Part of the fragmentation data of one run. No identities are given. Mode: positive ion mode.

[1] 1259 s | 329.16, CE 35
(120.93 12),(126.05 8),(167.09 51),(185.19 44),(203.24 7)
(205.15 6),(207.46 9),(215.37 6),(223.27 6),(239.81 10)
(247.43 6),(251.09 9),(252.92 6),(255.22 16),(264.43 8)
(269.41 7),(273.11 9),(282.30 7),(285.19 13),(286.33 9)
(287.41 7),(288.18 10),(291.21 7),(293.10 12),(297.32 10)
(298.61 6),(301.18 16),(309.22 21),(311.19 100),(312.60 16)
(313.55 13),(315.35 8),(317.00 11),(317.73 8),(319.20 19)
(320.44 27)

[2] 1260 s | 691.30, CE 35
(261.21 5),(303.27 14),(305.26 9),(321.32 16),(322.46 3)
(323.20 14),(341.15 20),(343.19 12),(351.09 4),(516.47 4)
(530.49 3),(639.13 19),(641.14 4),(650.61 15),(651.28 46)
(652.51 7),(653.35 22),(659.28 13),(670.35 18),(671.20 100)
(672.23 6),(673.29 24)

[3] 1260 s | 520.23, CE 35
(475.26 7),(476.23 6),(487.44 13),(488.23 100),(500.30 5)

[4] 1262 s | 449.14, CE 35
(179.18 8),(181.12 29),(200.95 5),(270.98 3),(272.96 26)
(287.13 26),(317.10 4),(324.24 6),(339.21 7),(357.17 43)
(362.87 5),(369.21 4),(387.24 3),(389.14 4),(403.29 5)
(405.12 19),(412.97 7),(417.34 7),(426.77 4),(429.13 10)
(430.98 100),(432.17 4),(432.98 6),(438.76 5),(440.52 6)

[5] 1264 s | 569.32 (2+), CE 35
(177.14 6),(243.04 6),(260.17 32),(373.20 27),(444.46 12)
(492.33 5),(494.87 5),(503.61 3),(519.41 29),(520.29 11)
(523.08 8),(531.80 10),(537.27 4),(543.33 3),(549.21 4)
(551.26 8),(552.13 20),(560.51 36),(602.31 4),(618.48 22)
(619.31 23),(620.33 3),(688.26 3),(747.38 4),(765.41 54)
(766.48 5),(878.47 100),(879.55 10),(934.36 5),(943.30 3)
(961.49 29),(962.61 4),(1006.58 3)

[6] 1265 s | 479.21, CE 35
(139.00 9),(175.26 10),(208.83 13),(211.03 88),(213.14 9)
(229.29 14),(231.20 23),(303.11 24),(315.09 10),(317.25 24)
(333.13 8),(355.58 10),(359.22 9),(374.60 12),(387.32 17)
(415.12 8),(417.31 17),(419.03 10),(425.38 8),(430.00 11)
(432.58 25),(433.35 28),(434.48 28),(435.33 74),(441.18 16)
(443.24 10),(446.23 13),(447.15 8),(448.62 9),(458.09 22)
(458.92 73),(460.25 27),(461.20 100),(462.55 18),(469.68 18)
(470.70 8)

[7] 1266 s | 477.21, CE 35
(137.13 17),(138.55 4),(139.27 9),(175.23 6),(189.23 5)
(207.00 5),(208.39 17),(209.09 100),(210.32 7),(211.19 19)
(227.29 5),(228.44 5),(229.26 10),(231.12 9),(249.09 17)
(251.14 12),(397.22 9),(398.16 4),(430.38 6),(431.18 12)
(432.16 7),(433.22 27),(434.24 4),(438.57 4),(439.51 4)
(440.68 6),(441.48 4),(445.26 4),(455.62 21),(456.23 15)
(456.92 90),(458.56 43),(459.39 16),(460.23 7),(461.34 4)
(467.53 6)

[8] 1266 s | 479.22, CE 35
(139.16 7),(175.08 10),(191.11 7),(210.53 11),(211.14 76)
(230.05 8),(231.20 21),(250.99 13),(303.14 7),(315.25 8)
(317.37 11),(334.58 6),(387.26 11),(389.02 9),(405.92 7)
(412.39 9),(415.27 12),(417.25 8),(419.25 8),(425.42 8)
(432.33 9),(433.24 23),(434.58 33),(435.35 56),(440.37 11)
(441.36 8),(443.28 10),(446.20 7),(448.13 8),(457.08 9)
(458.72 100),(460.35 30),(461.24 70),(469.60 13),(470.51 11)
(471.52 7)

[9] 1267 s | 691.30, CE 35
(261.24 5),(263.27 5),(301.32 4),(303.22 22),(305.25 12)
(319.16 5),(321.23 34),(322.19 3),(323.19 24),(341.07 43)
(342.26 4),(343.28 17),(351.15 4),(529.22 3),(530.20 8)
(639.00 29),(641.22 6),(650.34 16),(651.25 95),(652.31 14)
(653.31 29),(657.98 4),(659.17 21),(670.26 25),(671.17 100)
(672.24 10),(673.33 24)

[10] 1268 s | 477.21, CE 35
(137.11 14),(139.19 8),(191.24 4),(207.07 4),(208.99 100)
(210.07 6),(211.14 20),(229.21 12),(230.99 8),(248.91 16)
(251.12 13),(313.29 3),(317.23 3),(429.05 5),(430.21 3)
(431.28 14),(432.52 11),(433.29 35),(434.15 4),(439.03 4)
(441.10 9),(445.24 3),(454.78 3),(456.57 99),(458.12 21)
(459.08 35),(460.38 10),(466.49 5),(467.51 6)

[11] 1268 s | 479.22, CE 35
(139.16 16),(185.24 12),(209.27 11),(211.04 90),(213.26 13)
(229.14 18),(230.46 13),(231.24 41),(250.84 11),(305.22 14)
(316.29 13),(317.11 32),(318.96 9),(339.24 9),(390.16 10)
(397.25 9),(405.03 9),(416.56 11),(419.20 15),(425.06 15)
(433.13 67),(434.57 33),(435.35 64),(441.42 14),(442.78 22)
(443.44 12),(446.67 12),(447.37 17),(457.65 28),(458.28 23)
(458.93 89),(460.33 47),(461.20 100),(462.13 15),(468.63 13)
(469.57 32)

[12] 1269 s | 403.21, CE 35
(133.02 3),(322.13 6),(340.25 3),(341.24 3),(349.23 9)
(350.19 3),(367.16 22),(368.20 26),(385.20 100),(386.23 32)

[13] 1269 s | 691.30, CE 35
(261.18 7),(263.26 5),(301.23 4),(303.27 20),(305.33 11)
(319.27 5),(321.32 33),(322.41 4),(323.28 18),(340.46 5)
(341.12 40),(342.07 4),(343.25 20),(351.12 7),(518.25 6)
(530.23 12),(531.23 3),(638.21 6),(639.14 34),(640.11 3)
(641.11 3),(650.68 38),(651.29 70),(652.52 11),(653.30 26)
(658.33 5),(659.31 26),(670.40 24),(671.24 100),(672.32 8)
(673.24 21)

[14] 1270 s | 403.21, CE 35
(133.03 4),(322.28 6),(341.30 3),(349.25 10),(350.21 5)
(367.16 23),(368.19 27),(369.31 4),(385.18 100),(386.21 50)
(387.25 6)

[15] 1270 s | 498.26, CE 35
(211.22 3),(213.12 37),(233.10 7),(249.16 3),(355.25 3)
(411.21 6),(412.32 4),(435.29 8),(443.11 4),(445.27 3)
(453.25 100),(454.23 41),(455.29 4),(461.11 12),(462.95 10)
(478.43 4),(479.34 11),(480.43 15),(481.12 16),(487.73 4)

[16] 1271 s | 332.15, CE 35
(122.00 13),(133.08 11),(175.18 7),(193.16 35),(211.04 38)
(296.38 7),(297.10 7),(314.35 72),(315.13 100)

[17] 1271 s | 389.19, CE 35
(225.25 4),(227.13 100),(345.21 21)

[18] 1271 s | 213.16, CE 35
(84.96 5),(109.08 6),(123.10 4),(133.17 3),(153.10 87)
(169.14 100),(173.15 4)

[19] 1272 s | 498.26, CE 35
(153.19 4),(169.19 5),(193.16 4),(211.13 10),(212.23 9)
(213.22 100),(231.09 3),(232.72 6),(233.32 11),(413.34 5)
(425.18 5),(443.21 9),(445.23 7),(453.25 8),(454.50 4)
(455.31 28),(460.56 8),(461.17 19),(462.31 8),(463.21 16)
(479.24 4),(480.27 18),(481.06 42)

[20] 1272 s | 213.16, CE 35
(84.97 5),(107.04 3),(109.05 6),(123.14 4),(133.15 4)
(153.07 87),(169.15 100),(173.25 3),(193.12 3)

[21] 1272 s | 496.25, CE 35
(185.14 7),(188.28 8),(199.22 8),(211.28 11),(240.27 6)
(241.14 8),(261.33 19),(266.41 13),(278.45 40),(279.21 11)
(281.51 5),(298.48 21),(305.21 9),(315.26 11),(316.25 8)
(326.37 11),(334.59 18),(349.45 8),(371.11 8),(424.25 11)
(427.97 6),(432.45 23),(435.36 7),(444.08 7),(450.47 17)
(451.58 14),(452.55 13),(453.21 90),(458.67 6),(460.33 37)
(464.71 6),(476.32 26),(478.41 100),(479.11 12),(480.36 24)
(487.58 7)

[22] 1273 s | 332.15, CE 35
(122.03 12),(133.20 11),(147.09 3),(175.14 7),(193.24 37)
(211.05 36),(296.33 5),(297.10 4),(314.28 59),(315.09 100)

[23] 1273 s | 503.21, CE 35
(271.21 3),(291.09 13),(417.22 15),(441.36 4),(458.60 16)
(459.32 100),(483.23 7)

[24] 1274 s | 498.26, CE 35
(153.18 5),(169.25 6),(193.25 3),(211.17 12),(212.34 10)
(213.22 100),(231.10 4),(233.18 18),(425.21 4),(443.14 8)
(445.24 9),(453.37 4),(455.27 19),(460.44 4),(461.14 24)
(462.34 11),(463.14 21),(480.19 13),(480.99 48)

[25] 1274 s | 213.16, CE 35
(84.99 5),(109.07 6),(123.09 3),(133.16 3),(149.17 4)
(153.08 87),(169.14 100),(193.16 3)

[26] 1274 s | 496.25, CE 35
(161.97 9),(180.15 12),(211.01 3),(245.04 11),(248.15 14)
(316.24 9),(346.70 14),(359.13 5),(381.47 32),(387.11 14)
(400.48 9),(411.11 19),(416.53 8),(432.31 57),(453.26 100)
(461.31 10),(476.19 10),(478.53 88),(479.13 15)

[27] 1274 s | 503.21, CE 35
(247.20 3),(271.20 3),(291.16 13),(417.28 14),(441.41 4)
(458.56 12),(459.32 100),(483.31 6)

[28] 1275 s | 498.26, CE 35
(153.14 4),(169.11 5),(193.19 4),(211.24 10),(212.34 10)
(213.17 100),(214.27 3),(231.13 5),(233.08 17),(425.27 4)
(443.22 9),(445.35 7),(455.28 19),(460.41 3),(461.20 25)
(462.36 7),(463.07 18),(480.10 14),(481.11 42)

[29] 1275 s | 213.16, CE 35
(84.99 5),(107.13 3),(109.15 6),(123.06 4),(133.14 3)
(149.19 4),(153.09 83),(169.15 100),(173.20 4)

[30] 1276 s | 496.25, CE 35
(217.23 25),(227.32 46),(271.10 36),(279.51 6),(281.29 21)
(289.12 5),(349.48 8),(358.76 94),(386.42 14),(452.37 86)
(453.50 100),(476.42 57),(486.51 76)

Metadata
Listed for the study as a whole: Medicago truncatula, blank sample
Acquired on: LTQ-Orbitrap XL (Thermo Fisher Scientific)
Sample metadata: tissue: shoot; cultivar: Jemalong A17; organism: Medicago truncatula; treatment: 18O-labeled
Project: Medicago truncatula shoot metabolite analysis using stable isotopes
